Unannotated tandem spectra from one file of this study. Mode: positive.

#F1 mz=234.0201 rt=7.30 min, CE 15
strong (>30%): 211.0042
medium (5-30%): 104.9622 164.9986 229.0147 234.0222
weak (<5%): 176.9981 183.0085 192.9928 204.0095 225.0198

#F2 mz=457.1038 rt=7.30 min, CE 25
strong (>30%): 236.0234 328.0624 397.0712
medium (5-30%): 218.0129 254.0340 271.0453 327.1020 353.0814 372.0568 415.0818

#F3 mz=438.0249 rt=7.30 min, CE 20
strong (>30%): 397.0715 415.0822
medium (5-30%): 236.0235 254.0342 327.1023 353.0816 394.0345 438.0244
weak (<5%): 276.9761 356.9975

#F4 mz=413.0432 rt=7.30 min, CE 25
strong (>30%): 325.0635
medium (5-30%): 118.0653 208.0056 268.0420 343.0741
weak (<5%): 105.0337 226.0162 251.9955 323.0479 341.0584

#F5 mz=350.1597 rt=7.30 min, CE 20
strong (>30%): 350.1596
medium (5-30%): 189.0539 207.0646 291.0860 300.0388
weak (<5%): 60.0797 85.0274 151.0382 186.0189 282.0283

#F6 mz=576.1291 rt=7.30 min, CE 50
strong (>30%): 192.0329 210.0435 236.0228
medium (5-30%): 228.0541 254.0334
weak (<5%): 56.9644 174.0224 211.0474 218.0122 233.0596

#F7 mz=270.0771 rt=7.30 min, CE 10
strong (>30%): 270.0771
weak (<5%): 239.1491

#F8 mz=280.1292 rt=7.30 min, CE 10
strong (>30%): 280.1292
weak (<5%): 236.1394

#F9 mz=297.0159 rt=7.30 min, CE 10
strong (>30%): 253.0259
medium (5-30%): 228.0306 295.0380
weak (<5%): 210.0200 240.0163 240.0320 254.0101 267.0430 271.0367 279.2320

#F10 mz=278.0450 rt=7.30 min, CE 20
strong (>30%): 254.0340
medium (5-30%): 210.0441 228.0547 236.0234 272.0446
weak (<5%): 105.0338 229.0147 252.0660 253.0500 268.0496

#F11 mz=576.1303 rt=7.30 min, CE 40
strong (>30%): 210.0442 254.0342
medium (5-30%): 228.0548 236.0236 255.0378 272.0448 277.0502 327.1023
weak (<5%): 211.0476 345.1130

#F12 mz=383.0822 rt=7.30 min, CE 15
strong (>30%): 383.0821
medium (5-30%): 339.0922
weak (<5%): 207.0641 295.1021 313.1217

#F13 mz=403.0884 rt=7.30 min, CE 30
strong (>30%): 105.0336
medium (5-30%): 134.0602 162.0551 224.0296 282.0708 295.1024 319.0558 339.0923 344.0712 383.0821

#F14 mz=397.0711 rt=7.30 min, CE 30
strong (>30%): 192.0334 210.0440 236.0233 254.0340
medium (5-30%): 218.0127 327.1022
weak (<5%): 105.0336 174.0228 228.0546 309.0916

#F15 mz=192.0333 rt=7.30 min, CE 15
strong (>30%): 192.0334
weak (<5%): 56.9649 146.0602 150.9843 164.9958 174.0230

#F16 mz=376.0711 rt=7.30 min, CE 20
strong (>30%): 215.0231 376.0710
medium (5-30%): 197.0126 200.1076 233.0338 236.0235 254.0341 309.1813 310.1851
weak (<5%): 358.2059

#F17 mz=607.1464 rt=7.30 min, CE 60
strong (>30%): 192.0333 210.0438
medium (5-30%): 56.9650 105.0337 174.0225 228.0546 236.0231 254.0340
weak (<5%): 162.0227 180.0331

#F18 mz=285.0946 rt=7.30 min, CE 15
strong (>30%): 285.0944
weak (<5%): 221.0786 241.0757 256.9939 283.0700

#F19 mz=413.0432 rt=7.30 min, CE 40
strong (>30%): 118.0652 208.0056
medium (5-30%): 101.9639 105.0337 150.9842 226.0162 268.0421 325.0635 343.0741
weak (<5%): 130.0653

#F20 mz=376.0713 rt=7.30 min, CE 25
strong (>30%): 215.0233
medium (5-30%): 105.0339 171.0333 189.0440 197.0127 233.0338 236.0236 254.0341 310.1849 376.0710

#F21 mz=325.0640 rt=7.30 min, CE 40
strong (>30%): 118.0654 150.9844 208.0060
medium (5-30%): 101.9640 105.0339 226.0166
weak (<5%): 91.0545 119.9746 180.0112 231.0221

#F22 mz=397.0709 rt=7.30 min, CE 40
strong (>30%): 192.0334 210.0440 236.0234
medium (5-30%): 218.0129 254.0340
weak (<5%): 56.9651 105.0338 162.0230 174.0230 228.0546

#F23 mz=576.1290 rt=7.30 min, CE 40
strong (>30%): 192.0333 210.0438 236.0231 254.0336
medium (5-30%): 218.0124 228.0543 327.1017
weak (<5%): 309.0912 353.0811 397.0711

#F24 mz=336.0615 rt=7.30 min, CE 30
strong (>30%): 84.9595 168.0765 197.0120 215.0225 285.0505 313.0455
medium (5-30%): 171.0326 267.0398 295.0350 303.0612

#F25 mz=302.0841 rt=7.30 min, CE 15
strong (>30%): 126.0540
weak (<5%): 114.0656

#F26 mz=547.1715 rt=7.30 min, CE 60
strong (>30%): 140.0020 158.0126 185.0235
medium (5-30%): 167.0129 203.0341 213.0912 253.0860 266.1180 267.1017 294.1124

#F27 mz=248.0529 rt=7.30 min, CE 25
strong (>30%): 91.0533 103.0568 188.0702 201.0068 209.9847 225.0077 225.0335 226.0013 226.9873 248.0528

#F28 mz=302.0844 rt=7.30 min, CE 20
strong (>30%): 126.0541
weak (<5%): 114.0655

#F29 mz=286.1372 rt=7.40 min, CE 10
strong (>30%): 211.1060
medium (5-30%): 107.0486 141.1011 162.0206 169.0958 286.1372
weak (<5%): 268.1270

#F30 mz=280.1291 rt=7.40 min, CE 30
strong (>30%): 165.0652 236.1390 280.1293
medium (5-30%): 83.0593 149.0702 150.0542 152.0698 154.0855 167.0808 237.9081

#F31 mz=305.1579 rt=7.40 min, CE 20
strong (>30%): 305.1578
weak (<5%): 236.0235 254.0340 259.2427

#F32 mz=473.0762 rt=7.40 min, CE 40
strong (>30%): 118.0654 208.0058 325.0637
medium (5-30%): 105.0337 225.0323 226.0163 250.0276 268.0422 297.1384 343.0742

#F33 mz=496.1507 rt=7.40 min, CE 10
strong (>30%): 496.1492
medium (5-30%): 180.0661 397.0709 398.0745
weak (<5%): 105.0336 162.0548 320.1148 411.1511 451.9898 452.1106

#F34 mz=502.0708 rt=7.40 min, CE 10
strong (>30%): 502.0697
medium (5-30%): 308.0266
weak (<5%): 91.9631 239.2483 297.1428 325.9875 326.0371 340.9778 343.9982 484.1310

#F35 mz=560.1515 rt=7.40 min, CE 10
strong (>30%): 381.0926
medium (5-30%): 399.1023
weak (<5%): 73.8752 166.0933 171.8698 202.0473 266.3260 268.2132 285.8530 383.2017

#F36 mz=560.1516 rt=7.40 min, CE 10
strong (>30%): 381.0929
medium (5-30%): 115.9878 275.8866 380.9685 381.0163 391.8047 399.1039 402.0055 421.9960 502.1514

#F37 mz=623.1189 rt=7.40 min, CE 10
strong (>30%): 413.0432
weak (<5%): 111.0386 178.2274 202.0471 325.0629 369.0538 414.0453 444.0607 448.9519 516.0176

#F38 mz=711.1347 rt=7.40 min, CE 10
strong (>30%): 394.0445
medium (5-30%): 356.0434 412.0548 532.0767
weak (<5%): 198.0580 215.9281 397.0753 534.9692 535.0129 552.9800

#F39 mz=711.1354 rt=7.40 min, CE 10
strong (>30%): 394.0446
medium (5-30%): 356.0443 412.0539 532.0759
weak (<5%): 288.8124 319.0154 374.0563 397.0701 535.0123 586.7686

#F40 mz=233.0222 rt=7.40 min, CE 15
strong (>30%): 192.0333 203.0115 210.0060 210.0438
medium (5-30%): 164.0006 176.0005 182.0111 191.9954 205.0271 233.0208

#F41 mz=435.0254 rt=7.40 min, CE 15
strong (>30%): 435.0242
medium (5-30%): 273.9771 391.0349
weak (<5%): 105.0335 162.0548 353.9924 354.9970 362.9967 363.9966 409.0382

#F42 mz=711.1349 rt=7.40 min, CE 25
strong (>30%): 236.0231 254.0334 278.0337 334.0233 356.0446 394.0450
medium (5-30%): 296.0439 306.0285 314.0330 352.0345

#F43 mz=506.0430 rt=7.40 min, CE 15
strong (>30%): 426.0860 506.0432
medium (5-30%): 344.9958 383.0815 416.0443 417.0399 444.0966
weak (<5%): 202.0471 363.0070 425.0493

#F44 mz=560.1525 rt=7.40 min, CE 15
strong (>30%): 381.0929
medium (5-30%): 399.1025
weak (<5%): 66.0960 131.9182 177.1741 202.0474 311.1234 337.1037 421.9965 470.5280

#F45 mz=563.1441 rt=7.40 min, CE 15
strong (>30%): 384.0849
medium (5-30%): 202.0472 340.0945 354.0750 372.0855 383.0838 384.0396 397.0705 533.1328 563.1447

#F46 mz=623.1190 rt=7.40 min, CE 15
strong (>30%): 325.0634 413.0429
medium (5-30%): 369.0530 444.0598
weak (<5%): 202.0477 326.0673 395.0314 400.0694 414.0455 462.0708

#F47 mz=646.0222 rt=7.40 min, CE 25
strong (>30%): 484.9734
medium (5-30%): 202.0477 281.9864 443.0337 467.0152 502.9840
weak (<5%): 105.0335 458.9932 466.9639 646.0203

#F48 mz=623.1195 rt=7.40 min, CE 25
strong (>30%): 325.0635 413.0431
medium (5-30%): 202.0476 369.0533 400.0707
weak (<5%): 105.0336 251.9949 414.0467 418.0810 444.0608

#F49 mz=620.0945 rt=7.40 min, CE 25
strong (>30%): 419.0532 459.0464 620.0939
medium (5-30%): 224.0296 477.0572 600.0868
weak (<5%): 419.0202 437.0632 441.0348 618.0933

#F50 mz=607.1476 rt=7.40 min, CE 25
strong (>30%): 397.0708
medium (5-30%): 127.0389 202.0474 236.0234 254.0337 327.1015 353.0811 415.0826
weak (<5%): 162.0549 224.0292

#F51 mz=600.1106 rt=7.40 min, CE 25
strong (>30%): 260.0038 421.0523
medium (5-30%): 105.0339 319.0562 345.0364 363.0470 364.0304 377.0625 403.0398 457.0520

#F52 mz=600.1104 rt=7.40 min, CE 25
strong (>30%): 260.0037 363.0461 421.0522
medium (5-30%): 202.0479 345.0351 364.0302 377.0620 403.0413 420.0568 457.0510

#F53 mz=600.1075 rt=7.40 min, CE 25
strong (>30%): 260.0033 363.0461 403.0406 421.0510
medium (5-30%): 178.2278 319.0549 345.0350 351.0809 364.0299 377.0606

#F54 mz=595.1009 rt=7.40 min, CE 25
strong (>30%): 328.0619
medium (5-30%): 388.0479 416.0427
weak (<5%): 105.0334 202.0474 224.0289 327.0645 346.0729 372.0556 387.0472

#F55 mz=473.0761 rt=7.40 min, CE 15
strong (>30%): 325.0636 413.0432
medium (5-30%): 250.0276 294.0175 369.0533
weak (<5%): 297.1385 341.0539 392.4622 392.9619 401.9675

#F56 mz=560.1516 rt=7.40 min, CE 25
strong (>30%): 311.1241 329.1347 381.0923
medium (5-30%): 202.0473 293.1140 337.1032 355.1143 380.9696 399.1044 421.9969

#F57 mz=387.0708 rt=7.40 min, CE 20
strong (>30%): 208.0139
medium (5-30%): 207.0163 284.0094 363.9651 369.1773 387.0694
weak (<5%): 159.0766 211.1076 226.0245 361.0667

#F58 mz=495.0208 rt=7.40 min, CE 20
strong (>30%): 333.9731 415.0639
medium (5-30%): 315.9625 351.9836 495.0212
weak (<5%): 236.0234 254.0339 389.0848 397.0715 433.0753

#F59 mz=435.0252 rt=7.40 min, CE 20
strong (>30%): 273.9777 391.0356 435.0253
medium (5-30%): 229.9880 259.1176 296.0446 347.0454 352.0343 362.9981
weak (<5%): 254.0336

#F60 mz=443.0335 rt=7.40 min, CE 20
strong (>30%): 281.9853 443.0327
medium (5-30%): 299.9960 383.0814 397.0710
weak (<5%): 105.0338 256.0055 267.1210 362.0188 399.0455

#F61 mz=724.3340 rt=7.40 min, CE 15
strong (>30%): 202.0824 388.1466
medium (5-30%): 174.0875 259.1039 360.1515 370.1361 371.1193 389.1497 442.2300 724.3335

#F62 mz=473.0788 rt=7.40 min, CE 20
strong (>30%): 325.0640 413.0440
medium (5-30%): 105.0336 250.0273 294.0177 297.1387 299.9644 369.0535 400.9759 428.9703

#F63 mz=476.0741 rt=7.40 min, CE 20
strong (>30%): 328.0618
medium (5-30%): 253.0256 372.0554 416.0411
weak (<5%): 297.0764 300.1234 300.1436 355.1221 414.0716 450.0325

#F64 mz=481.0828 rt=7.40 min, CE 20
strong (>30%): 421.0511
medium (5-30%): 162.0548 178.2278 180.0655 260.0033 276.0467 320.0363 363.0457 364.0298 403.0403

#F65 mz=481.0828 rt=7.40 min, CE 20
strong (>30%): 260.0033 421.0511
medium (5-30%): 105.0337 162.0548 276.0460 302.0247 305.0628 363.0465 364.0298 403.0403

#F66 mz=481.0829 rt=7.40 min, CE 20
strong (>30%): 305.0633 421.0513
medium (5-30%): 105.0335 260.0033 276.0461 302.0252 345.0353 363.0459 364.0299 403.0420

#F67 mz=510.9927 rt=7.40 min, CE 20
strong (>30%): 387.0461 431.0357
medium (5-30%): 372.0225
weak (<5%): 233.0694 234.0730 314.0668 331.0719 332.0759 405.0567 431.1239

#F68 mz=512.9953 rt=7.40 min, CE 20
strong (>30%): 333.9734 389.0470
medium (5-30%): 253.9785 271.9892 315.9629 351.9840 424.0317 433.0346 433.0585
weak (<5%): 449.0526

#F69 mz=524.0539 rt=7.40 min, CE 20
strong (>30%): 344.9961 363.0067 524.0559
medium (5-30%): 426.0873 434.5181 444.0975
weak (<5%): 178.2298 333.9734 434.0194 444.0228

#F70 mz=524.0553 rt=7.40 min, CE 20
strong (>30%): 344.9960 363.0065 434.5172 524.0545
medium (5-30%): 426.0868 434.0177 435.0166 444.0975
weak (<5%): 443.0221 443.5232

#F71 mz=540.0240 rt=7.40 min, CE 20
strong (>30%): 360.9676
medium (5-30%): 180.0655 281.0108 378.9802 398.0689 442.0576
weak (<5%): 105.0334 363.9662 396.9258 495.9947

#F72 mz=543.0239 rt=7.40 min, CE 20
strong (>30%): 363.9659
medium (5-30%): 180.0651 362.9677 381.9772 401.0668 445.0571
weak (<5%): 105.0333 202.0472 284.0111 373.7115

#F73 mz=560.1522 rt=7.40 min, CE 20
strong (>30%): 381.0919
medium (5-30%): 311.1242 329.1350 337.1024 384.0747 399.1001
weak (<5%): 202.0472 308.0657 355.1121 480.0047

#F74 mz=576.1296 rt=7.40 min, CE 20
strong (>30%): 397.0708 398.0740 415.0813 416.0846
medium (5-30%): 254.0337 439.1008
weak (<5%): 255.0373 328.1052 354.0843 438.0974

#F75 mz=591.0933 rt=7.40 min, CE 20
strong (>30%): 310.0406 328.0508 340.0508 412.0359
medium (5-30%): 324.0553 368.0450
weak (<5%): 113.8779 242.7847 311.0258 393.4721

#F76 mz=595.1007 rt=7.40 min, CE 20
strong (>30%): 328.0618 416.0424
medium (5-30%): 372.0546 388.0491
weak (<5%): 80.9912 224.0295 433.0498 434.0542 488.3817 562.8135

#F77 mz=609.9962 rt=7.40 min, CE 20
strong (>30%): 513.0132
medium (5-30%): 325.0619 333.9729 355.0701 369.1556 386.0382 387.0438 431.0333
weak (<5%): 198.0579 413.0411

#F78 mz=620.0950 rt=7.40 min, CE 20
strong (>30%): 419.0531 620.0937
medium (5-30%): 202.0474 224.0296 444.0969 444.1356 459.0468
weak (<5%): 236.0233 425.0681 544.8314

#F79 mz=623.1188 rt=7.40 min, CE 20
strong (>30%): 325.0634 413.0429
medium (5-30%): 202.0474 369.0533 400.0709
weak (<5%): 224.0296 251.9966 414.0447 418.0806 444.0600

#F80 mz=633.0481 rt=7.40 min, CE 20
strong (>30%): 633.0486
medium (5-30%): 472.0000 543.0198 543.5199
weak (<5%): 202.0475 454.0932 457.1004 490.0115 544.0199 552.5241

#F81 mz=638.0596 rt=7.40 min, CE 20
strong (>30%): 459.0090 477.0105 495.0199 638.0568
medium (5-30%): 117.1092 183.8666 202.0480 224.0303 578.9228 599.6921

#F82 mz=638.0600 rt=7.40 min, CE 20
strong (>30%): 459.0080 477.0086 638.0542
medium (5-30%): 220.0400 360.9679 459.0449 495.0190
weak (<5%): 79.9353 412.2841 460.0466

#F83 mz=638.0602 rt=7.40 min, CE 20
strong (>30%): 459.0084 477.0102 495.0193 638.0574
medium (5-30%): 202.0482 451.0302 460.0013
weak (<5%): 135.1469 224.0298 433.0230

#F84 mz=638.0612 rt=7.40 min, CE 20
strong (>30%): 459.0082 477.0116
medium (5-30%): 202.0479 224.0298 460.0032 495.0194 638.0587
weak (<5%): 233.0367 540.1953 624.5337

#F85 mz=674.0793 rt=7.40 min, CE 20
strong (>30%): 415.0641 495.0206
medium (5-30%): 178.2285 183.0029 198.0583 220.0406 333.9733 360.0383 417.9854 594.0334

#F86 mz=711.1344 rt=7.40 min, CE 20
strong (>30%): 334.0234 356.0440 394.0440
medium (5-30%): 236.0227 254.0333 278.0334 352.0332 374.0544 397.0781 412.0547

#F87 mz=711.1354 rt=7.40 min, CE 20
strong (>30%): 334.0236 394.0449
medium (5-30%): 236.0233 254.0343 278.0341 356.0437 374.0560 376.0348 397.0748 412.0555

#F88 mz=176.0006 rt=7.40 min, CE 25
strong (>30%): 152.9849 170.9955
medium (5-30%): 57.9351 116.9723 130.0654
weak (<5%): 98.9618 134.9743 152.9393 167.0007 176.0010

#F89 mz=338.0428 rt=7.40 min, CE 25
strong (>30%): 228.0308 253.0260
medium (5-30%): 105.0339 118.0655 210.0202 211.0042 312.1257
weak (<5%): 120.0811 162.0553 236.0233

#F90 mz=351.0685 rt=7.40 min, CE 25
strong (>30%): 175.0355 199.0202
medium (5-30%): 156.0464 174.0509 176.0695 181.0097 210.9917 235.1070 272.9923 285.0272

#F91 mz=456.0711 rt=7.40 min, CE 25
strong (>30%): 221.0224 270.0429 327.0644 371.0543
medium (5-30%): 210.0064 219.9908 253.9963 277.0964 314.0328 325.0487

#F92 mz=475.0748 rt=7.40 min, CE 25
strong (>30%): 221.0217 270.0426 327.0641 354.1182 371.0539
medium (5-30%): 105.0335 178.2256 252.0284 299.1334 328.0623

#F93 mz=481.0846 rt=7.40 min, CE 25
strong (>30%): 260.0036 276.0465 303.1792 304.1818 363.0459 421.0518
medium (5-30%): 105.0338 302.1750 345.0353 364.0296

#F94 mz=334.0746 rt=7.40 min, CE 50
strong (>30%): 56.9644 142.0173 160.0279
medium (5-30%): 116.9968 127.0063 132.0442 145.0169 160.9941 163.0099 179.0047

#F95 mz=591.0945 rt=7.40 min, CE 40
strong (>30%): 118.0654 206.9979 219.0218 253.0185 267.0344 282.0453 296.0609 310.0402 323.0481 328.0506

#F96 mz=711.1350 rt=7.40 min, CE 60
strong (>30%): 192.0332 210.0439 236.0232 254.0339
medium (5-30%): 56.9648 218.0129 228.0544 310.9540 324.9861 368.9762

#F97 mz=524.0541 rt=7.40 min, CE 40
strong (>30%): 265.0386 283.0492 344.9954 363.0060
medium (5-30%): 236.0233 247.0280 254.0338
weak (<5%): 105.0336 185.0123 326.9850

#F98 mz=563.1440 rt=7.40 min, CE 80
strong (>30%): 155.9744
medium (5-30%): 105.0337 118.0654 128.9635 173.9849 200.9958
weak (<5%): 95.0493 139.9798 156.0107 196.0552

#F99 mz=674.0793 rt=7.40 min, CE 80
strong (>30%): 56.9650 238.9926 257.0032 272.9980
medium (5-30%): 192.0333 208.0283 210.0439 213.9846 214.9925 254.9873

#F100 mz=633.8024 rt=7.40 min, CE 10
strong (>30%): 633.8016
medium (5-30%): 512.1395
weak (<5%): 99.9351 202.0472 267.0541 422.3808 439.2047 513.1420 528.8008 620.7797

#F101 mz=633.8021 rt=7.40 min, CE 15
strong (>30%): 633.8018
medium (5-30%): 512.1401
weak (<5%): 123.1024 187.1076 202.0472 229.2220 513.1432 533.7613 534.2621 572.9849

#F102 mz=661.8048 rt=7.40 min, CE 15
strong (>30%): 661.8034
medium (5-30%): 187.1081 202.0478 357.1775 454.2298 464.1010 482.1125 624.2983
weak (<5%): 424.0816 485.1349

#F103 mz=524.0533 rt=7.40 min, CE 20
strong (>30%): 344.9952 363.0058 524.0536
medium (5-30%): 426.0862 434.0162 434.5163 435.0171 444.0599 444.0972
weak (<5%): 400.0699

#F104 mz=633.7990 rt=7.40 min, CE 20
strong (>30%): 512.1401 633.8016
medium (5-30%): 187.1079 201.0872 258.1082 357.1770 474.0099 533.7620 534.2640 590.2874

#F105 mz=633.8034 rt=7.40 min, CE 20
strong (>30%): 512.1406 633.8033
medium (5-30%): 187.1081 201.0870 258.1085 357.1782 470.1898 513.1471 533.7620 534.2644

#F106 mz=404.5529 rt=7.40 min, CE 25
strong (>30%): 105.0336
medium (5-30%): 134.0600 180.0653 244.0125 262.0255 302.0327 320.0609 321.0529 363.9660 385.0869

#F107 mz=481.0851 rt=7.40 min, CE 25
strong (>30%): 260.0037 421.0517
medium (5-30%): 105.0339 162.0555 276.0464 302.0258 345.0357 363.0463 364.0296 403.0408

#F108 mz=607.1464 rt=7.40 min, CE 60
strong (>30%): 210.0438 228.0544 254.0337
medium (5-30%): 105.0336 192.0332
weak (<5%): 56.9649 178.2269 233.0595 236.0233 272.0446

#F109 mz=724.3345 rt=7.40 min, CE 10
strong (>30%): 388.1467 724.3336
medium (5-30%): 174.0876 178.2283 202.0476 202.0826 389.1503 418.1223 442.2305
weak (<5%): 360.1517

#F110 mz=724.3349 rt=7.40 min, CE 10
strong (>30%): 388.1472 724.3339
medium (5-30%): 174.0877 202.0480 202.0827 389.1501 421.0514 442.2299
weak (<5%): 699.3240 699.6635

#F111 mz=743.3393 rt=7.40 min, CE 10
strong (>30%): 445.1670 743.3401
medium (5-30%): 172.0711 202.0473 259.1031 427.1571 428.1411 442.2292 446.1713
weak (<5%): 737.6750

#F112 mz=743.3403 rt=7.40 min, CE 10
strong (>30%): 445.1677 743.3403
medium (5-30%): 178.2275 202.0471 427.1579 442.2286 443.0329 653.5305 654.5283 737.3359

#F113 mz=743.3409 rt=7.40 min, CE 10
strong (>30%): 445.1679 743.3423
medium (5-30%): 172.0717 202.0477 259.1036 427.1575 428.1407 442.2297 446.1719 654.0270

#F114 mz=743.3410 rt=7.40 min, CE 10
strong (>30%): 445.1681 743.3415
medium (5-30%): 202.0471 369.0544 427.1555 442.2291 443.0327 653.0313 653.5296 654.0198

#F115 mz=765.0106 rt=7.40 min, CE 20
strong (>30%): 187.1079 357.1772
medium (5-30%): 70.0653 186.0869 189.0869 202.0475 224.0298 261.1194 372.1520 454.2294

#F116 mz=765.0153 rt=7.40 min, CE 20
strong (>30%): 187.1078 357.1771
medium (5-30%): 70.0653 186.0873 220.0408 261.1194 321.9789 358.1808 372.1514 454.2305

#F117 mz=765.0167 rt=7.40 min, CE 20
strong (>30%): 187.1080 357.1772
medium (5-30%): 70.0654 187.0715 354.1421 358.1815 372.1517 454.2304 455.2344 589.0245

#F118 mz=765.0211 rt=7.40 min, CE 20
strong (>30%): 187.1080 357.1769
medium (5-30%): 70.0654 186.0876 261.1196 354.1404 372.1516 454.2308 545.0314 589.0211

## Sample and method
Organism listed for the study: Homo sapiens
Study: Recurrent unidentified spectra of human urine (consensus spectra)
